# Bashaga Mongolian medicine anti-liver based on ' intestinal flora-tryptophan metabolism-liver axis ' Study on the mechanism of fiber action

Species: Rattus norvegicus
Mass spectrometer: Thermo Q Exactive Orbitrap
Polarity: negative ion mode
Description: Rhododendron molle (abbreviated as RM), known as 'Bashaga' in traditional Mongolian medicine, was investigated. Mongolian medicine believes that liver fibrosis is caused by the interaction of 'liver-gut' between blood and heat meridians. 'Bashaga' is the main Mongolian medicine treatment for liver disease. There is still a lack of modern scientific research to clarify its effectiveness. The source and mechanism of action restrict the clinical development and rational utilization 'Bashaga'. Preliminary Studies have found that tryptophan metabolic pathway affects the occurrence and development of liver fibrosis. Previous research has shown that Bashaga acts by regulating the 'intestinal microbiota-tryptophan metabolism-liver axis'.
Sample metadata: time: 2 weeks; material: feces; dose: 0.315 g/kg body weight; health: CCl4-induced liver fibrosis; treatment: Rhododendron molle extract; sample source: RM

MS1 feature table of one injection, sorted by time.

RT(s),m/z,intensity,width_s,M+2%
431,449.2906,1.7e5,17,-
431,523.3635,1.6e5,121,-
433,474.2077,5.6e5,10,-
433,165.0181,5.2e5,15,-
433,499.3089,5.2e5,10,-
433,553.3156,4.7e5,12,-
433,841.6166,4.2e5,12,-
433,500.2788,4.2e5,8,-
433,231.9309,3.7e5,10,-
433,735.4451,2.7e5,19,-
433,551.3035,2.0e5,32,-
433,453.3217,2.0e5,19,-
433,162.0185,1.6e5,259,-
435,883.5004,5.7e5,8,-
435,187.9408,5.6e5,10,-
435,489.2153,5.5e5,10,-
435,495.2778,3.4e5,12,-
435,501.3218,3.3e5,12,-
435,339.1995,2.7e5,63,-
435,511.2728,2.6e5,15,-
435,434.0523,2.4e5,15,-
435,517.3138,2.4e5,17,-
435,448.3142,2.4e5,25,-
435,525.2883,2.3e5,10,-
435,311.1689,2.3e5,12,-
435,555.1266,2.2e5,17,-
435,325.1837,1.9e5,21,-
435,265.2168,1.7e5,19,-
437,863.5991,5.3e5,12,-
437,479.3738,5.0e5,23,-
437,910.6148,4.9e5,12,-
437,134.8638,4.5e5,21,-
437,126.9035,3.9e5,12,-
437,551.3606,3.4e5,15,-
437,905.4828,2.8e5,10,-
437,432.0560,2.6e5,17,-
437,569.3136,1.8e5,12,-
439,435.2746,4.2e5,9,-
439,489.1944,3.5e5,9,-
439,311.2225,2.2e5,6,-
